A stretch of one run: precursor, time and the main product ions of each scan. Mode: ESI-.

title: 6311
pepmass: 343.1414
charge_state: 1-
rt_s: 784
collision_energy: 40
peak_list:
  343.1404: 81
  238.9486: 14
  235.1577: 16
  177.9038: 33
  176.8946: 15
  142.9253: 100
  141.9290: 53
  115.9210: 19
  99.9262: 26

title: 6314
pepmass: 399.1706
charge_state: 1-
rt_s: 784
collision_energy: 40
peak_list:
  399.1698: 11
  381.1579: 3
  172.9581: 7
  154.9480: 100

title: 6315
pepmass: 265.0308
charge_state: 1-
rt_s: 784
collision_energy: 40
peak_list:
  265.0325: 25
  247.0211: 6
  245.0232: 6
  221.0228: 23
  217.9255: 5
  142.9254: 8
  139.1745: 4
  133.0095: 100
  131.0141: 19
  78.9589: 5

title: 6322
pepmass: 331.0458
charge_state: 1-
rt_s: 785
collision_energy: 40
peak_list:
  331.0456: 17
  313.0335: 20
  287.0395: 18
  183.9208: 11
  142.9254: 100

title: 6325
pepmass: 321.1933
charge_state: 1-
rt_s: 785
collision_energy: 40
peak_list:
  321.1929: 100
  305.1617: 7
  303.1824: 46
  287.1514: 7
  152.9687: 3
  150.9895: 9
  134.9941: 5
  94.9809: 11
  76.9703: 50
  74.9911: 3

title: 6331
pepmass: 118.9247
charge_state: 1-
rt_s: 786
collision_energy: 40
peak_list:
  118.9246: 100
  102.9304: 1
  101.9246: 4
  101.1275: 1
  99.9260: 2
  90.9797: 1
  71.0569: 1
  54.0830: 1

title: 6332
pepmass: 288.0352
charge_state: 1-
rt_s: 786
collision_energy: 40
peak_list:
  288.0353: 100
  241.2950: 10
  142.9256: 12
  82.8951: 11

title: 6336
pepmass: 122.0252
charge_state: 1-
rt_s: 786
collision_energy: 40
peak_list:
  122.0251: 74
  94.0300: 100
  66.0352: 30

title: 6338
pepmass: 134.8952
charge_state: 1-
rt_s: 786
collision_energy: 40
peak_list:
  134.8951: 100
  117.9191: 1
  99.9262: 5

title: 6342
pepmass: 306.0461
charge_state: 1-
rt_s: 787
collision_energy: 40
peak_list:
  306.0460: 21
  302.2856: 9
  288.0354: 100
  262.0381: 11
  244.0282: 11
  175.0210: 80
  174.0246: 92
  143.8861: 8
  131.0139: 34
  130.0174: 17

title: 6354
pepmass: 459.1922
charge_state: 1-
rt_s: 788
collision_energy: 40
peak_list:
  374.9130: 42
  366.0493: 41
  302.2950: 57
  172.9369: 43
  154.9472: 100
  117.1434: 43
  62.9914: 40

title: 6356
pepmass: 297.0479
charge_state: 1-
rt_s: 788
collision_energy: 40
peak_list:
  297.0479: 100
  281.0142: 12
  264.9850: 26
  253.2171: 7
  211.8287: 6
  149.0102: 62
  116.9291: 8

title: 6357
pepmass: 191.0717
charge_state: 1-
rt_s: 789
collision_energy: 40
peak_list:
  159.0453: 37
  155.7910: 13
  148.9395: 44
  72.5428: 11
  69.8738: 11
  60.4916: 11
  59.0142: 100
  53.1054: 10

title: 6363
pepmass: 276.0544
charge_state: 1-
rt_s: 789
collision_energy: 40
peak_list:
  276.0568: 51
  261.8598: 14
  258.0443: 14
  232.0476: 38
  145.0298: 29
  144.0333: 30
  143.9255: 17
  142.9252: 19
  131.0142: 100
  130.0177: 77

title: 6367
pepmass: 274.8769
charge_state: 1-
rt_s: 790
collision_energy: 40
peak_list:
  260.8620: 52
  257.0454: 9
  242.8518: 34
  232.0463: 7
  231.0506: 9
  144.0339: 13
  142.9253: 100
  131.0141: 16
  130.0178: 50
  129.0207: 17

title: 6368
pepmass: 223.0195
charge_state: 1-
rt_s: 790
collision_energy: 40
peak_list:
  135.1766: 57
  129.8996: 48
  108.8596: 43
  89.0023: 100
  74.9911: 65

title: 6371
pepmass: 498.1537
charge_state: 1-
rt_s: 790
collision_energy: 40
peak_list:
  456.1433: 100
  438.1311: 47
  302.2781: 33
  233.8088: 29

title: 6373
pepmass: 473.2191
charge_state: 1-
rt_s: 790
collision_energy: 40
peak_list:
  159.0305: 89
  114.1621: 66
  59.0141: 100
  58.1430: 78
  54.5731: 67

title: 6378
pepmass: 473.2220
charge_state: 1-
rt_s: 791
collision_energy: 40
peak_list:
  353.2753: 100
  345.2818: 92
  228.1738: 93
  168.9637: 91

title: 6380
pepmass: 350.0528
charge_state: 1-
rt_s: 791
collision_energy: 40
peak_list:
  302.9313: 64
  219.0278: 100
  218.0322: 80
  59.0139: 54

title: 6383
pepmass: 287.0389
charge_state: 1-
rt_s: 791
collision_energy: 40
peak_list:
  287.0386: 100
  152.9341: 15
  142.9250: 30

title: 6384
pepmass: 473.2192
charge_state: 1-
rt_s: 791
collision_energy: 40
peak_list:
  434.0458: 59
  208.7580: 53
  197.2171: 52
  88.0652: 55
  81.8771: 56
  80.0072: 58
  59.0140: 100

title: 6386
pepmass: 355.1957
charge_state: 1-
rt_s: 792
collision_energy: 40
peak_list:
  355.1964: 100
  341.2549: 9
  323.2381: 5
  302.2862: 10
  292.6873: 4
  291.0414: 4
  183.0126: 43
  156.9118: 5

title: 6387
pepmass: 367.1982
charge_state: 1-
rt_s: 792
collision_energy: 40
peak_list:
  302.2977: 96
  142.9261: 100
  138.9621: 74
  116.0153: 76
  78.0535: 60

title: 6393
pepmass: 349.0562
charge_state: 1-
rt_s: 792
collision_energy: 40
peak_list:
  217.0342: 100
  168.5493: 72
  126.6038: 69
  102.1337: 68
  93.1559: 69
  83.9525: 72
  74.5346: 68
  64.7687: 87

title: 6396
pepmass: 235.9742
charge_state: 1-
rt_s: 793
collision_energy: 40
peak_list:
  235.9741: 5
  208.9510: 3
  191.9846: 8
  60.0173: 2
  59.0140: 100

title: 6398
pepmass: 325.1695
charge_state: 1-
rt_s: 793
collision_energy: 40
peak_list:
  325.1706: 100
  307.1635: 15
  302.3090: 21
  302.2759: 18
  263.2389: 20
  149.1243: 14
  139.9837: 13
  139.9714: 13
  96.9603: 67
  94.9425: 16

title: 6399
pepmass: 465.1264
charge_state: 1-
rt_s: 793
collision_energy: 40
peak_list:
  465.1268: 100
  263.3621: 38
  140.0826: 42
  116.9287: 88
  59.7820: 35

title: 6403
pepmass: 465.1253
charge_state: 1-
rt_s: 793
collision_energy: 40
peak_list:
  465.1237: 100
  369.7009: 49
  345.7130: 48
  339.2706: 48
  302.2905: 44
  199.9158: 47
  196.0278: 45

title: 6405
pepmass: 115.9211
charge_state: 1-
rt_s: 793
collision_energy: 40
peak_list:
  115.9210: 100
  100.9263: 1
  99.9261: 39

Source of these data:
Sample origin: Mus musculus
Mass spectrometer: Thermo Q Exactive HF hybrid Orbitrap
Strain: C57 (wild-type control for Shank3b)
Material: anterior cingulate cortex
Genotype: wild type
Run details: treatment: WT; sample source: Anterior Cingulate Cortex; chromatography: Reversed phase; Thermo Hypersil GOLD aQ (100 x 2.1mm,1.9um)
Study: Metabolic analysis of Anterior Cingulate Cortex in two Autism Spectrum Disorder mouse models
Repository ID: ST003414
